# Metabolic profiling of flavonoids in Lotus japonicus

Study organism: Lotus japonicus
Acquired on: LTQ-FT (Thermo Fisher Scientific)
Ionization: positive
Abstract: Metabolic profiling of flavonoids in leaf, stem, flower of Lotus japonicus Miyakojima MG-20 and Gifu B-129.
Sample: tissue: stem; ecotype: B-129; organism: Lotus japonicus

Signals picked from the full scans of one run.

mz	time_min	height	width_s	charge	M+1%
871.2862	34.26	1.1e4	9	1	47
1241.3153	34.28	3.0e4	6	1	58
647.1583	34.28	2.1e4	7	1	35
308.0006	34.28	2.0e4	31	-	-
585.0801	34.28	9.0e3	17	-	-
312.5884	34.30	2.6e4	7	2	24
303.0496	34.30	1.0e4	4	-	-
634.6526	34.31	2.6e4	14	2	61
674.1308	34.31	1.6e4	6	-	-
771.2341	34.31	1.5e4	6	-	-
1243.2421	34.31	1.4e4	14	1	60
463.1237	34.31	1.2e4	10	-	-
312.5857	34.31	1.2e4	7	2	57
739.1318	34.31	9.2e3	16	-	-
1213.3111	34.33	3.2e4	13	-	-
224.5544	34.33	2.8e4	9	2	15
312.5897	34.33	2.3e4	8	2	27
1208.2970	34.33	2.0e4	12	-	-
812.9902	34.33	1.9e4	18	1	36
817.9886	34.33	1.6e4	13	-	-
815.9911	34.33	1.5e4	13	-	-
1189.2738	34.33	1.5e4	12	1	62
1251.2371	34.33	1.4e4	14	-	-
1212.2574	34.33	1.1e4	13	-	-
672.1329	34.35	1.1e4	16	-	-
235.1804	34.36	3.6e4	12	-	-
271.1878	34.36	2.7e4	8	-	-
370.6123	34.36	1.6e4	10	2	40
1033.3391	34.36	1.2e4	7	1	40
595.1980	34.36	1.2e4	12	1	51
594.6633	34.36	1.0e4	13	1	40
1335.3817	34.38	2.1e4	10	1	77
303.0499	34.38	1.5e4	9	-	-
480.9839	34.38	1.0e4	14	-	-
820.9789	34.38	8.7e3	12	-	-
1208.7987	34.39	2.4e4	12	2	81
635.2335	34.39	1.6e4	10	1	37
224.5521	34.39	1.3e4	10	2	28
249.2059	34.41	1.9e4	61	-	-
224.5534	34.41	1.9e4	12	2	23
1211.2539	34.41	1.7e4	13	-	-
1214.3129	34.43	1.1e4	12	-	-
515.1734	34.44	2.6e4	8	1	24
224.5548	34.44	1.5e4	9	2	29
731.1382	34.44	1.1e4	16	-	-
605.6540	34.44	1.1e4	13	2	62
510.2181	34.46	3.3e4	9	1	17
271.1878	34.46	2.9e4	8	-	-
493.1916	34.46	2.4e4	9	1	33
1252.2393	34.46	1.0e4	12	-	-
593.0743	34.46	9.2e3	15	-	-
475.1810	34.46	8.6e3	9	-	-
319.0443	34.47	9.2e3	3	-	-
614.1381	34.47	9.1e3	7	2	60
309.9976	34.49	1.8e4	24	1	17
1075.2546	34.51	1.4e4	9	1	61
627.1553	34.51	1.1e4	10	-	-
1129.1744	34.51	9.5e3	7	-	-
482.0926	34.51	9.2e3	4	-	-
854.6858	34.52	9.1e3	5	-	-
557.1050	34.54	9.5e3	7	2	54
240.5489	34.55	3.0e4	9	2	18
597.1447	34.55	2.9e4	10	1	18
319.0448	34.55	2.1e4	10	-	-
240.5470	34.55	1.4e4	7	2	40
271.1878	34.59	3.0e4	20	-	-
411.1398	34.59	1.2e4	9	-	-
510.1789	34.61	1.0e4	8	-	-
548.2270	34.65	1.6e4	41	1	32
457.0740	34.67	1.1e4	8	-	-
235.1803	34.69	2.2e4	13	-	-
308.0005	34.69	2.0e4	23	-	-
550.2854	34.69	1.2e4	9	-	-
435.0851	34.69	9.1e3	4	-	-
1067.2261	34.70	2.1e4	9	1	63
1021.2207	34.74	3.2e4	9	1	51
697.1975	34.75	1.7e4	6	-	-
1191.2152	34.75	1.1e4	9	1	75
933.2653	34.77	3.4e4	14	1	46
1183.2212	34.77	2.0e4	7	1	60
283.0773	34.77	1.9e4	11	2	18
575.6432	34.77	1.9e4	9	2	59
1148.2744	34.77	1.3e4	7	2	136
1167.2576	34.77	1.0e4	7	-	-
293.5686	34.77	9.0e3	11	2	34
1146.3282	34.77	8.9e3	9	1	78
866.2019	34.78	3.5e4	8	2	81
584.1284	34.78	3.3e4	9	2	59
1129.3021	34.78	2.2e4	7	1	70
433.1062	34.78	1.6e4	9	-	-
592.1143	34.78	1.2e4	7	2	53
603.1109	34.78	1.1e4	9	-	-
1173.4275	34.80	1.5e4	11	1	84
672.1327	34.80	8.9e3	15	-	-
311.9946	34.82	9.0e3	20	-	-
1181.2941	34.83	1.3e4	9	1	43
1197.2890	34.85	1.8e4	10	1	58
235.1803	34.88	2.5e4	9	1	16
309.9975	34.88	1.8e4	10	-	-
903.2543	34.90	1.1e4	10	1	51
896.2001	34.92	1.6e4	10	1	44
271.1878	34.97	3.1e4	12	-	-
571.2358	34.97	1.2e4	11	1	35
549.2539	34.98	2.5e4	12	1	32
492.2437	34.98	9.8e3	10	-	-
1243.2938	35.00	3.2e4	8	1	54
305.5781	35.00	2.1e4	9	2	53
540.6121	35.00	1.3e4	16	-	-
203.7219	35.00	1.2e4	9	3	29
1238.3386	35.00	1.1e4	8	1	72
630.1341	35.00	8.3e3	7	2	71
786.3019	35.02	1.0e4	9	1	43
1129.3375	35.02	9.4e3	9	1	71
287.0548	35.03	1.6e4	9	1	17
316.5715	35.03	1.1e4	10	2	21
235.1802	35.05	2.3e4	10	-	-
872.2390	35.05	8.8e3	11	1	29
521.2226	35.06	3.5e4	9	1	26
556.2597	35.06	3.3e4	10	1	28
561.2150	35.06	2.7e4	10	1	24
539.2333	35.06	1.3e4	9	1	25
669.2432	35.08	2.8e4	9	1	33
309.9975	35.08	1.9e4	10	-	-
540.9467	35.08	8.8e3	18	-	-
308.0004	35.10	2.0e4	17	-	-
235.1803	35.12	2.2e4	11	1	22
271.1878	35.13	2.8e4	33	-	-
311.9945	35.13	9.2e3	4	-	-
933.2650	35.15	9.2e3	9	1	46
655.1979	35.16	1.4e4	9	1	25
370.6121	35.18	2.2e4	9	2	23
433.1128	35.18	2.1e4	10	1	26
370.6083	35.18	9.4e3	9	2	35
371.1138	35.18	8.3e3	6	-	-
795.2338	35.20	2.9e4	8	1	33
830.2706	35.20	2.2e4	10	1	44
835.2263	35.20	1.5e4	10	1	38
405.2077	35.20	9.1e3	40	-	-
686.1783	35.20	8.5e3	6	2	56
617.1442	35.21	2.1e4	18	1	36
943.1942	35.21	1.9e4	18	1	41
298.1000	35.21	1.1e4	6	-	-
473.1805	35.23	1.9e4	9	1	26
319.0786	35.23	1.3e4	13	-	-
508.2175	35.23	1.0e4	8	-	-
279.0861	35.23	9.3e3	9	-	-
473.1053	35.25	1.4e4	10	1	33
951.1888	35.25	1.2e4	10	1	55
405.2079	35.25	9.1e3	16	-	-
464.1151	35.26	3.4e4	17	2	49
762.1847	35.26	1.9e4	8	1	53
928.2255	35.30	1.8e4	18	-	-
314.1228	35.31	8.2e3	10	-	-
235.1802	35.33	1.8e4	8	-	-
587.1369	35.33	1.1e4	11	1	26
561.8430	35.33	9.5e3	6	-	-
638.6833	35.33	8.8e3	12	2	54
372.1264	35.36	2.7e4	11	1	16
1129.3379	35.36	8.5e3	10	1	60
631.1331	35.38	2.4e4	19	1	30
319.0787	35.38	2.0e4	7	-	-
659.0950	35.38	1.7e4	16	1	25
683.2589	35.38	1.7e4	8	1	35
304.6406	35.38	1.2e4	97	2	30
871.2856	35.38	1.1e4	8	-	-
350.1402	35.38	9.7e3	10	-	-
646.0977	35.40	1.8e4	20	-	-
637.1506	35.41	2.2e4	20	-	-
314.1233	35.41	1.3e4	10	-	-
575.1759	35.41	1.1e4	10	1	37
1118.7204	35.41	9.4e3	15	-	-
615.1550	35.41	9.3e3	16	1	20
610.2128	35.43	1.9e4	9	1	28
309.9976	35.46	2.3e4	35	1	15
308.0005	35.46	2.1e4	28	-	-
615.6669	35.46	1.1e4	6	-	-
949.2044	35.48	1.4e4	8	1	44
933.2326	35.48	1.2e4	7	1	43
917.2674	35.50	1.6e4	8	1	58
957.1993	35.50	1.5e4	6	1	45
766.2154	35.50	1.2e4	7	2	66
467.1204	35.50	1.2e4	9	-	-
602.2051	35.50	1.1e4	9	-	-
310.5898	35.50	1.0e4	10	2	23
1109.5087	35.50	8.9e3	8	2	129
235.1803	35.51	2.4e4	8	-	-
599.1756	35.51	2.0e4	10	1	28
479.1546	35.51	1.0e4	9	-	-
1214.4120	35.51	8.4e3	8	-	-
563.1758	35.53	2.9e4	10	1	35
249.2058	35.53	2.0e4	11	1	19
461.1441	35.53	1.3e4	8	1	30
1251.3043	35.53	1.0e4	8	1	103
618.1703	35.54	1.6e4	7	2	51
711.1763	35.54	1.5e4	9	-	-
300.0982	35.54	1.2e4	9	2	22
802.2760	35.56	9.4e3	9	-	-
1141.3719	35.58	3.6e4	7	1	50
1101.3801	35.58	1.5e4	7	1	76
311.1276	35.59	9.7e3	5	-	-
